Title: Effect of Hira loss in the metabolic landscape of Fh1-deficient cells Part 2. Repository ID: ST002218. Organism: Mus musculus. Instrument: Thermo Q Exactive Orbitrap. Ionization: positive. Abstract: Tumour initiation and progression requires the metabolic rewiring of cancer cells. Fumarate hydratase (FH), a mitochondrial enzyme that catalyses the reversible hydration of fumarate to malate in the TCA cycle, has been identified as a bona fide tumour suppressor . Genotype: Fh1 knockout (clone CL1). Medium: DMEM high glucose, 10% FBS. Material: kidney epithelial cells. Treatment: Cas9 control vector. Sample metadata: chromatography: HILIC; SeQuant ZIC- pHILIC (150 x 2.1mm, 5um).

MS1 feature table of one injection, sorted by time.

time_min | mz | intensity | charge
4.43 | 145.049 | 4.6e5 | -
4.43 | 132.093 | 4.5e5 | -
4.43 | 213.123 | 2.0e5 | -
4.43 | 118.099 | 1.9e5 | -
4.43 | 144.065 | 1.3e5 | -
4.43 | 336.180 | 1.1e5 | -
4.45 | 148.060 | 8.4e5 | -
4.45 | 118.082 | 6.0e5 | -
4.45 | 131.053 | 3.5e5 | -
4.45 | 202.118 | 1.3e5 | -
4.47 | 127.073 | 1.2e6 | -
4.47 | 216.098 | 1.0e6 | 1
4.47 | 141.066 | 3.5e5 | -
4.47 | 170.081 | 1.3e5 | -
4.47 | 252.188 | 1.3e5 | -
4.47 | 459.106 | 1.2e5 | -
4.47 | 220.182 | 1.2e5 | -
4.49 | 514.312 | 7.2e5 | 1
4.49 | 460.099 | 4.5e5 | 1
4.49 | 118.071 | 4.0e5 | -
4.49 | 534.327 | 3.4e5 | -
4.49 | 191.103 | 2.8e5 | -
4.49 | 394.352 | 1.6e5 | -
4.49 | 115.095 | 1.3e5 | -
4.49 | 401.247 | 1.2e5 | -
4.51 | 132.110 | 4.9e5 | -
4.51 | 118.080 | 2.5e5 | -
4.51 | 118.093 | 2.3e5 | -
4.51 | 118.078 | 2.0e5 | -
4.51 | 86.100 | 1.9e5 | -
4.51 | 482.404 | 1.6e5 | -
4.51 | 210.170 | 1.2e5 | -
4.54 | 130.086 | 7.5e5 | -
4.54 | 118.072 | 4.8e5 | -
4.54 | 118.100 | 3.7e5 | -
4.54 | 118.050 | 2.4e5 | -
4.54 | 86.104 | 1.9e5 | -
4.54 | 320.181 | 1.7e5 | -
4.54 | 212.132 | 1.5e5 | -
4.54 | 118.095 | 1.4e5 | -
4.54 | 212.072 | 1.3e5 | -
4.54 | 308.091 | 1.2e5 | -
4.56 | 132.121 | 5.4e5 | -
4.56 | 119.083 | 3.5e5 | -
4.56 | 132.126 | 2.3e5 | -
4.56 | 158.154 | 2.2e5 | -
4.56 | 212.058 | 2.1e5 | -
4.58 | 98.984 | 5.3e5 | -
4.58 | 132.062 | 5.0e5 | -
4.58 | 140.068 | 1.7e5 | -
4.60 | 134.106 | 1.2e6 | 1
4.60 | 354.036 | 1.6e5 | -
4.60 | 86.118 | 1.6e5 | -
4.60 | 530.142 | 1.4e5 | -
4.62 | 235.165 | 1.2e6 | -
4.62 | 132.145 | 4.4e5 | -
4.62 | 80.049 | 2.9e5 | -
4.62 | 118.052 | 2.8e5 | -
4.62 | 176.066 | 2.4e5 | -
4.62 | 82.065 | 1.8e5 | -
4.62 | 164.136 | 1.7e5 | -
4.64 | 132.086 | 1.1e6 | -
4.64 | 79.021 | 1.0e6 | -
4.64 | 343.189 | 7.2e5 | 1
4.64 | 132.088 | 6.8e5 | -
4.64 | 134.108 | 6.7e5 | -
4.64 | 118.101 | 4.1e5 | -
4.64 | 132.111 | 3.7e5 | -
4.64 | 87.093 | 2.1e5 | -
4.64 | 436.254 | 2.0e5 | -
4.64 | 118.122 | 1.9e5 | -
4.64 | 108.081 | 1.6e5 | -
4.64 | 300.202 | 1.6e5 | -
4.66 | 193.095 | 1.1e6 | -
4.66 | 211.069 | 6.9e5 | -
4.66 | 458.102 | 4.6e5 | -
4.66 | 288.191 | 3.9e5 | -
4.66 | 424.186 | 2.2e5 | -
4.66 | 550.708 | 2.2e5 | -
4.66 | 280.139 | 1.8e5 | -
4.66 | 340.122 | 1.8e5 | -
4.66 | 129.066 | 1.5e5 | -
4.66 | 134.102 | 1.4e5 | -
4.68 | 132.117 | 1.1e6 | 1
4.68 | 88.076 | 5.2e5 | -
4.68 | 115.075 | 3.0e5 | -
4.68 | 86.087 | 2.9e5 | -
4.68 | 212.061 | 2.8e5 | -
4.68 | 157.097 | 2.2e5 | -
4.70 | 394.189 | 3.2e5 | -
4.70 | 176.139 | 3.0e5 | -
4.70 | 319.054 | 1.3e5 | -
4.70 | 166.107 | 1.3e5 | -
4.70 | 535.331 | 1.3e5 | -
4.72 | 137.046 | 7.1e5 | -
4.72 | 132.121 | 5.7e5 | -
4.72 | 74.060 | 1.6e5 | -
4.72 | 380.173 | 1.6e5 | -
4.72 | 172.110 | 1.3e5 | -
4.74 | 269.088 | 3.0e5 | -
4.74 | 248.149 | 2.8e5 | -
4.74 | 433.283 | 1.5e5 | -
4.76 | 291.070 | 4.7e5 | -
4.76 | 172.060 | 2.6e5 | -
4.76 | 221.113 | 1.4e5 | -
4.76 | 732.552 | 1.3e5 | -
4.76 | 526.431 | 1.2e5 | -
4.79 | 570.457 | 1.2e5 | -
4.79 | 212.077 | 1.2e5 | -
4.81 | 103.131 | 1.4e5 | -
4.81 | 730.537 | 1.3e5 | -
4.83 | 227.114 | 4.8e5 | -
4.83 | 150.075 | 3.4e5 | -
4.83 | 461.138 | 3.1e5 | -
4.83 | 164.092 | 2.7e5 | -
4.83 | 132.117 | 2.3e5 | -
4.83 | 505.221 | 2.2e5 | -
4.83 | 275.258 | 1.5e5 | -
4.83 | 502.157 | 1.4e5 | -
4.85 | 88.076 | 5.6e5 | -
4.85 | 150.007 | 5.5e5 | -
4.85 | 209.069 | 2.2e5 | -
4.85 | 143.082 | 1.7e5 | -
4.85 | 268.104 | 1.3e5 | -
4.85 | 424.362 | 1.2e5 | -
4.87 | 150.108 | 4.8e5 | -
4.87 | 133.026 | 3.3e5 | -
4.87 | 176.037 | 2.6e5 | -
4.87 | 212.179 | 1.5e5 | -
4.87 | 307.044 | 1.3e5 | -
4.87 | 410.184 | 1.3e5 | -
4.87 | 389.257 | 1.3e5 | -
4.89 | 339.621 | 5.9e5 | -
4.89 | 133.073 | 1.6e5 | -
4.89 | 101.107 | 1.5e5 | -
4.91 | 79.021 | 9.4e5 | -
4.91 | 150.040 | 7.7e5 | -
4.91 | 363.141 | 1.6e5 | -
4.91 | 246.108 | 1.2e5 | -
4.93 | 532.269 | 4.9e5 | 1
4.93 | 166.053 | 3.8e5 | -
4.93 | 476.059 | 3.3e5 | -
4.93 | 422.184 | 2.5e5 | -
4.93 | 212.080 | 2.1e5 | -
4.93 | 188.035 | 1.7e5 | -
4.93 | 105.052 | 1.2e5 | -
4.95 | 191.085 | 5.3e5 | -
4.95 | 134.031 | 5.0e5 | -
4.95 | 102.037 | 4.5e5 | -
4.95 | 87.026 | 2.8e5 | -
4.95 | 105.037 | 2.2e5 | -
4.95 | 105.000 | 2.1e5 | -
4.95 | 142.123 | 1.7e5 | -
4.95 | 445.666 | 1.6e5 | -
4.95 | 212.011 | 1.6e5 | -
4.95 | 405.190 | 1.3e5 | -
4.95 | 270.148 | 1.3e5 | -
4.95 | 212.182 | 1.2e5 | -
4.97 | 423.183 | 1.2e6 | -
4.97 | 388.190 | 8.7e5 | 1
4.97 | 146.027 | 5.3e5 | -
4.97 | 478.056 | 4.4e5 | -
4.97 | 275.103 | 3.1e5 | -
4.97 | 227.064 | 2.7e5 | -
4.97 | 195.123 | 2.7e5 | -
4.97 | 552.283 | 2.5e5 | -
4.97 | 462.226 | 2.4e5 | -
4.97 | 133.048 | 2.3e5 | -
4.97 | 288.149 | 2.3e5 | -
4.97 | 118.032 | 2.0e5 | -
4.97 | 133.040 | 1.8e5 | -
4.97 | 212.078 | 1.6e5 | -
4.99 | 361.146 | 1.3e6 | 1
4.99 | 151.055 | 7.4e5 | -
4.99 | 150.038 | 6.0e5 | -
4.99 | 382.200 | 4.9e5 | -
4.99 | 150.080 | 3.4e5 | -
4.99 | 196.080 | 3.1e5 | -
4.99 | 194.022 | 3.0e5 | -
4.99 | 212.127 | 2.3e5 | -
4.99 | 496.221 | 2.1e5 | -
4.99 | 404.236 | 2.0e5 | -
4.99 | 120.048 | 2.0e5 | -
4.99 | 133.015 | 2.0e5 | -
4.99 | 198.185 | 1.9e5 | -
4.99 | 133.047 | 1.4e5 | -
5.02 | 114.091 | 1.3e6 | -
5.02 | 212.084 | 5.7e5 | -
5.02 | 150.047 | 4.0e5 | -
5.02 | 261.121 | 3.6e5 | -
5.02 | 405.110 | 2.8e5 | -
5.02 | 288.225 | 1.5e5 | -
5.02 | 168.069 | 1.5e5 | -
5.02 | 212.112 | 1.3e5 | -
5.02 | 480.053 | 1.2e5 | -
5.02 | 760.583 | 1.2e5 | -
5.02 | 74.023 | 1.2e5 | -
5.02 | 424.363 | 1.1e5 | -
5.04 | 98.984 | 5.6e5 | -
5.04 | 205.082 | 1.9e5 | -
5.06 | 150.070 | 2.3e5 | -
5.06 | 221.138 | 1.5e5 | -
5.08 | 88.076 | 5.9e5 | -
5.10 | 212.103 | 4.1e5 | -
5.10 | 346.031 | 2.2e5 | -
5.10 | 212.124 | 1.8e5 | -
5.10 | 239.149 | 1.3e5 | -
5.12 | 212.064 | 2.4e5 | -
5.12 | 136.043 | 1.5e5 | -
5.14 | 123.055 | 7.0e5 | -
5.14 | 212.106 | 4.8e5 | -
5.14 | 656.252 | 4.3e5 | 1
5.14 | 119.016 | 2.9e5 | -
5.14 | 550.708 | 1.6e5 | -
5.14 | 188.061 | 1.3e5 | -
5.16 | 159.092 | 1.1e6 | -
5.16 | 177.069 | 7.4e5 | -
5.16 | 128.071 | 1.3e5 | -
5.18 | 88.076 | 6.0e5 | -
5.18 | 375.202 | 1.3e5 | -
5.20 | 221.092 | 3.7e5 | -
5.20 | 111.055 | 2.0e5 | -
5.20 | 175.086 | 1.9e5 | -
5.23 | 98.984 | 5.5e5 | -
5.23 | 160.095 | 1.9e5 | -
5.23 | 445.666 | 1.4e5 | -
5.25 | 144.081 | 6.5e5 | -
5.25 | 132.081 | 6.4e5 | -
5.25 | 460.149 | 2.6e5 | -
5.25 | 170.060 | 2.5e5 | -
5.25 | 170.117 | 1.9e5 | -
5.25 | 112.087 | 1.5e5 | -
5.27 | 118.065 | 6.1e5 | -
5.27 | 249.061 | 4.6e5 | -
5.27 | 212.131 | 3.2e5 | -
5.27 | 431.168 | 2.6e5 | 1
5.27 | 138.055 | 1.9e5 | -
5.27 | 438.166 | 1.9e5 | -
5.27 | 218.092 | 1.7e5 | -
5.29 | 409.187 | 1.2e6 | 1
5.29 | 146.060 | 1.2e6 | 1
5.29 | 212.085 | 5.4e5 | -
5.29 | 246.124 | 2.8e5 | -
5.29 | 212.058 | 2.2e5 | -
5.29 | 587.307 | 2.1e5 | -
5.29 | 143.073 | 1.9e5 | -
5.29 | 224.113 | 1.7e5 | -
5.31 | 227.079 | 8.3e5 | 1
5.31 | 443.229 | 3.4e5 | -
5.31 | 199.105 | 3.1e5 | -
5.31 | 188.078 | 2.2e5 | -
5.31 | 531.097 | 1.2e5 | -
5.31 | 353.207 | 1.2e5 | -
5.31 | 205.179 | 1.2e5 | -
5.33 | 98.984 | 6.3e5 | -
5.33 | 206.095 | 4.0e5 | -
5.33 | 212.009 | 1.4e5 | -
5.33 | 125.107 | 1.2e5 | -
5.33 | 533.095 | 1.2e5 | -
5.35 | 157.061 | 2.9e5 | -
5.35 | 243.053 | 2.4e5 | -
5.35 | 139.073 | 1.4e5 | -
5.35 | 398.174 | 1.4e5 | -
5.37 | 130.065 | 3.8e5 | -
5.37 | 257.124 | 2.3e5 | -
5.37 | 188.063 | 1.9e5 | -
5.37 | 157.076 | 1.8e5 | -
5.37 | 219.076 | 1.7e5 | -
5.37 | 158.084 | 1.2e5 | -
5.41 | 223.108 | 7.1e5 | -
5.44 | 139.050 | 2.0e5 | -
5.44 | 134.081 | 1.4e5 | -
5.44 | 537.166 | 1.2e5 | -
5.46 | 217.068 | 1.2e5 | -
5.48 | 183.102 | 1.2e5 | -
5.50 | 315.158 | 7.2e5 | 1
5.50 | 146.980 | 2.6e5 | -
5.50 | 401.195 | 1.4e5 | -
5.52 | 204.134 | 5.4e5 | 1
5.52 | 258.108 | 2.2e5 | -
5.52 | 126.066 | 1.3e5 | -
5.52 | 329.159 | 1.1e5 | -
5.54 | 112.051 | 4.5e5 | -
5.54 | 228.098 | 3.8e5 | 1
5.54 | 111.067 | 2.9e5 | -
5.54 | 506.296 | 1.2e5 | -
5.56 | 194.048 | 5.6e5 | -
5.56 | 477.162 | 1.8e5 | -
5.58 | 486.281 | 1.6e5 | -
5.58 | 205.118 | 1.3e5 | -
5.58 | 242.158 | 1.2e5 | -
5.58 | 455.181 | 1.2e5 | -
5.60 | 158.081 | 1.6e5 | -
5.60 | 405.200 | 1.5e5 | -
5.60 | 266.075 | 1.4e5 | -
5.62 | 148.097 | 1.2e6 | 1
5.62 | 88.076 | 6.9e5 | -
5.62 | 74.096 | 3.1e5 | -
5.65 | 427.154 | 1.6e5 | -
5.67 | 216.066 | 2.4e5 | -
5.69 | 148.097 | 1.3e6 | 1
5.69 | 114.091 | 1.2e6 | -
5.69 | 127.087 | 1.6e5 | -
5.71 | 182.048 | 3.2e5 | -
5.71 | 100.112 | 1.7e5 | -
5.73 | 98.984 | 6.1e5 | -
5.73 | 204.087 | 2.3e5 | -
5.75 | 342.202 | 2.0e5 | -
5.79 | 147.076 | 1.3e5 | -
5.82 | 212.085 | 4.9e5 | -
5.82 | 347.170 | 2.1e5 | -
5.82 | 322.187 | 1.6e5 | -
5.84 | 191.110 | 1.9e5 | -
5.84 | 186.076 | 1.2e5 | -
5.86 | 444.087 | 5.0e5 | 1
5.86 | 329.174 | 4.4e5 | -
5.86 | 166.107 | 4.3e5 | -
5.86 | 357.221 | 4.1e5 | -
5.86 | 448.081 | 1.8e5 | -
5.86 | 212.063 | 1.8e5 | -
5.88 | 500.296 | 6.8e5 | 1
5.88 | 227.114 | 3.5e5 | -
5.88 | 172.110 | 1.4e5 | -
5.88 | 212.178 | 1.4e5 | -
5.90 | 224.113 | 1.9e5 | -
5.90 | 422.238 | 1.9e5 | -
5.90 | 357.202 | 1.7e5 | -
5.92 | 73.084 | 6.7e5 | -
5.92 | 520.311 | 2.9e5 | -
5.92 | 410.184 | 1.8e5 | -
5.92 | 421.200 | 1.5e5 | -
5.94 | 244.079 | 2.9e5 | -
5.94 | 354.285 | 1.6e5 | -
5.94 | 203.139 | 1.5e5 | -
5.94 | 294.181 | 1.4e5 | -
5.96 | 166.072 | 7.0e5 | -
5.96 | 150.058 | 5.8e5 | -
5.96 | 118.099 | 3.5e5 | -
5.96 | 438.379 | 1.6e5 | -
5.98 | 130.086 | 1.0e6 | -
5.98 | 188.054 | 2.7e5 | -
5.98 | 430.255 | 2.6e5 | 1
5.98 | 468.162 | 1.9e5 | -
5.98 | 261.144 | 1.7e5 | -
5.98 | 80.049 | 1.6e5 | -
5.98 | 162.112 | 1.5e5 | -
5.98 | 126.091 | 1.5e5 | -
6.00 | 257.074 | 5.6e5 | -
6.00 | 193.095 | 5.2e5 | -
6.00 | 446.084 | 4.5e5 | -
6.00 | 86.060 | 4.2e5 | -
6.00 | 144.102 | 1.2e5 | -
6.00 | 239.103 | 1.2e5 | -
6.03 | 79.021 | 9.3e5 | -
6.03 | 130.159 | 4.8e5 | -
6.03 | 96.081 | 4.6e5 | -
6.03 | 126.131 | 2.5e5 | -
6.05 | 114.091 | 1.1e6 | -
6.05 | 384.180 | 1.7e5 | -
6.05 | 209.069 | 1.4e5 | -
6.07 | 118.073 | 3.6e5 | -
6.07 | 270.148 | 2.5e5 | -
6.07 | 118.102 | 2.0e5 | -
6.07 | 103.125 | 1.6e5 | -
6.07 | 118.070 | 1.5e5 | -
6.09 | 125.130 | 9.0e5 | -
6.09 | 464.249 | 3.5e5 | -
6.09 | 172.096 | 2.4e5 | -
6.09 | 162.050 | 2.2e5 | -
6.09 | 177.087 | 2.0e5 | -
6.09 | 218.113 | 1.7e5 | -
6.09 | 79.125 | 1.7e5 | -
6.11 | 136.076 | 8.9e5 | -
6.11 | 118.122 | 3.0e5 | -
6.11 | 128.141 | 2.8e5 | -
6.11 | 117.091 | 1.6e5 | -
6.11 | 373.138 | 1.5e5 | -
6.11 | 154.086 | 1.4e5 | -
6.11 | 352.171 | 1.2e5 | -
6.13 | 118.090 | 5.8e5 | -
6.13 | 118.099 | 4.1e5 | -
6.13 | 505.221 | 2.4e5 | -
6.13 | 118.096 | 1.6e5 | -
6.13 | 380.173 | 1.5e5 | -
6.13 | 126.151 | 1.3e5 | -
6.13 | 187.096 | 1.2e5 | -
6.15 | 118.082 | 4.6e5 | -
6.15 | 239.149 | 1.5e5 | -
6.15 | 198.112 | 1.2e5 | -
6.17 | 228.123 | 6.5e5 | -
6.17 | 167.163 | 5.8e5 | -
6.17 | 88.076 | 5.0e5 | -
6.17 | 118.073 | 3.2e5 | -
6.17 | 422.184 | 2.3e5 | -
6.17 | 127.133 | 1.5e5 | -
6.17 | 118.065 | 1.3e5 | -
6.17 | 610.183 | 1.2e5 | -
6.19 | 132.102 | 7.3e5 | -
6.19 | 174.149 | 2.7e5 | -
6.19 | 118.094 | 2.3e5 | -
